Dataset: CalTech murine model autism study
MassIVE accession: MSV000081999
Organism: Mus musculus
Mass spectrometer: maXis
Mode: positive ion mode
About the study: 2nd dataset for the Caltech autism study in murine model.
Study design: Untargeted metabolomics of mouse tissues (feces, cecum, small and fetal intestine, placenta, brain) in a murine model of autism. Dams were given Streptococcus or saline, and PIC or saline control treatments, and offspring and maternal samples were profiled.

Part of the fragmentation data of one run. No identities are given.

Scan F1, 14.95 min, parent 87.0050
* 87.0051 : 100
* 84.9600 : 10
* 77.9995 : 6
* 81.9385 : 2
* 74.9361 : 1

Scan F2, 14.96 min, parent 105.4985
* 97.9858 : 100
* 79.0214 : 93
* 89.9404 : 68
* 90.9480 : 54
* 100.9427 : 37
* 81.0164 : 34
* 87.0456 : 34
* 96.0100 : 31
* 103.9538 : 30
* 79.0558 : 29
* 85.0086 : 25
* 95.9516 : 25
* 99.9346 : 24
* 87.9072 : 23

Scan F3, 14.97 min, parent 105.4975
* 93.9561 : 100
* 90.0205 : 69
* 79.0218 : 66
* 90.9481 : 63
* 89.9382 : 60
* 87.0046 : 57
* 94.0127 : 57
* 93.0203 : 56
* 89.9655 : 46
* 78.0125 : 43
* 103.9524 : 34
* 88.9824 : 32
* 95.9604 : 30
* 99.0117 : 30
* 81.0168 : 29
* 100.9382 : 27

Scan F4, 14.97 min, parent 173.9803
* 84.9609 : 100
* 132.9583 : 69
* 141.9588 : 59
* 155.9728 : 54
* 150.9647 : 41
* 150.0126 : 41
* 84.9367 : 38
* 113.9395 : 38
* 131.9736 : 35
* 126.9654 : 29
* 90.9492 : 29
* 159.9640 : 29
* 108.9583 : 28
* 113.9639 : 26
* 131.9489 : 26
* 139.9637 : 23
* 153.9801 : 23
* 142.9597 : 21
* 112.9842 : 20
* 140.8942 : 18
* 160.9879 : 15
* 168.9201 : 15
* 85.9418 : 15
* 151.9726 : 15
* 86.9336 : 15
* 155.9471 : 15
* 90.9027 : 14
* 117.9776 : 14

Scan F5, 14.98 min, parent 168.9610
* 84.9604 : 100
* 102.9700 : 25
* 143.9966 : 17
* 150.9524 : 11
* 131.9754 : 10
* 113.9650 : 10
* 126.9729 : 9
* 125.9872 : 9
* 144.9811 : 9
* 168.9633 : 8
* 97.9701 : 7
* 125.9637 : 7
* 141.9647 : 7
* 115.9799 : 6
* 159.9691 : 6
* 146.9808 : 6
* 162.0110 : 6
* 120.9790 : 5
* 157.9772 : 5
* 85.9459 : 5
* 141.0158 : 5
* 90.9503 : 5
* 155.9779 : 5
* 134.9594 : 4
* 146.9628 : 4
* 166.9517 : 4
* 104.9509 : 4

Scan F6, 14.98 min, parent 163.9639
* 84.9599 : 100
* 102.9703 : 19
* 120.9811 : 11
* 97.9680 : 11
* 159.9709 : 8
* 90.9482 : 7
* 144.9910 : 6
* 153.9618 : 6
* 113.9654 : 5
* 143.9802 : 4

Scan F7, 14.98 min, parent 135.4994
* 99.9475 : 100
* 117.9599 : 52
* 90.9480 : 46
* 108.9582 : 36
* 115.9647 : 35
* 116.0063 : 33
* 125.0105 : 33
* 123.9918 : 30
* 133.9753 : 26
* 79.0226 : 25
* 89.9403 : 20
* 116.9104 : 19
* 114.9863 : 17
* 88.9540 : 17
* 131.9761 : 16
* 113.9651 : 12
* 120.9429 : 11
* 103.9577 : 11
* 116.9479 : 10
* 88.9149 : 10
* 124.0097 : 10
* 97.9766 : 9
* 121.9093 : 9
* 79.0559 : 9
* 87.9072 : 9
* 126.9648 : 9
* 129.9861 : 8
* 74.9407 : 7

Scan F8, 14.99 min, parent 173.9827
* 155.9764 : 100
* 173.9843 : 59
* 150.0142 : 57
* 90.9490 : 50
* 143.9967 : 48
* 157.9756 : 45
* 132.9599 : 44
* 141.9605 : 41
* 84.9608 : 38
* 113.9642 : 38
* 140.9507 : 37
* 159.9681 : 36
* 150.9700 : 34
* 125.9641 : 33
* 153.9570 : 31
* 148.9737 : 26
* 137.9660 : 22
* 128.9655 : 22
* 89.9458 : 21
* 90.9051 : 21
* 125.9833 : 20
* 133.9604 : 18
* 149.9839 : 18
* 114.9691 : 17
* 111.9811 : 17
* 152.9670 : 17
* 97.9683 : 14
* 134.9489 : 13

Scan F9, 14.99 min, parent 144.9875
* 123.9927 : 100
* 121.9667 : 52
* 116.9735 : 41
* 114.9641 : 29
* 98.9707 : 23
* 90.9489 : 14
* 132.9753 : 14
* 117.9787 : 11
* 116.9045 : 10
* 132.9987 : 10
* 115.9673 : 9
* 118.9773 : 9
* 118.9667 : 9
* 122.9946 : 9
* 134.9225 : 9
* 79.0238 : 9
* 99.9669 : 9
* 123.9631 : 9
* 84.9577 : 8
* 113.9641 : 7
* 97.9676 : 7
* 93.0507 : 6
* 132.9579 : 6
* 136.9464 : 6
* 83.9439 : 6
* 119.9775 : 6
* 124.0186 : 6
* 105.9563 : 5

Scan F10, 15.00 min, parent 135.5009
* 116.0062 : 100
* 90.9488 : 94
* 99.9484 : 93
* 123.9931 : 68
* 79.0237 : 54
* 115.9642 : 45
* 113.9619 : 42
* 117.9601 : 40
* 125.0102 : 39
* 74.9383 : 33
* 100.9428 : 31
* 132.9964 : 30
* 114.9839 : 17
* 131.9724 : 17
* 105.9829 : 16
* 113.9915 : 16
* 84.9602 : 14
* 85.9149 : 13
* 126.0093 : 13
* 102.0109 : 13
* 126.9682 : 13
* 130.9836 : 13
* 133.9110 : 13
* 81.9360 : 12
* 107.0850 : 12
* 111.0103 : 12
* 115.9840 : 11
* 116.9124 : 11

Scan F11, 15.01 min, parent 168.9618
* 84.9607 : 100
* 140.9503 : 30
* 102.9715 : 29
* 143.9955 : 27
* 88.9534 : 21
* 125.9852 : 20
* 113.9624 : 15
* 144.9801 : 15
* 108.9616 : 14
* 138.9525 : 14
* 126.9789 : 13
* 85.9633 : 12
* 90.9465 : 12
* 141.9521 : 11
* 145.9762 : 11
* 84.9366 : 11
* 150.9493 : 10
* 103.9548 : 9
* 132.9747 : 8
* 139.9733 : 8
* 97.9726 : 8
* 155.9852 : 8
* 163.0039 : 8
* 128.9571 : 7
* 146.9605 : 7
* 134.9734 : 7
* 148.9960 : 7
* 130.9811 : 6

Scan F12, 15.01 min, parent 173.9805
* 150.0152 : 100
* 150.9719 : 78
* 84.9622 : 76
* 132.9605 : 56
* 141.9575 : 46
* 155.9688 : 40
* 125.9644 : 33
* 130.9827 : 30
* 146.0058 : 25
* 172.0776 : 25
* 159.9716 : 24
* 130.9622 : 23
* 131.9315 : 23
* 157.9728 : 23
* 149.9890 : 22
* 151.9374 : 21
* 129.9958 : 19
* 154.9690 : 17
* 89.9414 : 17
* 102.9472 : 17
* 113.9647 : 17
* 148.0338 : 17
* 158.1163 : 17
* 106.9446 : 16
* 167.9799 : 16
* 125.0133 : 15
* 134.9594 : 15
* 153.9548 : 15

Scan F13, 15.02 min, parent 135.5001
* 99.9483 : 100
* 79.0219 : 74
* 90.9478 : 72
* 123.9920 : 66
* 117.9583 : 65
* 115.9655 : 36
* 107.0864 : 26
* 116.0054 : 24
* 74.9392 : 19
* 116.9733 : 18
* 78.9887 : 18
* 125.0125 : 18
* 131.9736 : 15
* 84.9597 : 13
* 120.9411 : 13
* 118.9403 : 13
* 97.9967 : 13
* 103.9488 : 13
* 133.9877 : 11
* 84.9377 : 11
* 95.9716 : 11
* 101.9447 : 11
* 116.9422 : 11
* 88.9190 : 10
* 100.9430 : 10
* 102.9686 : 10
* 119.9376 : 10
* 87.9378 : 10
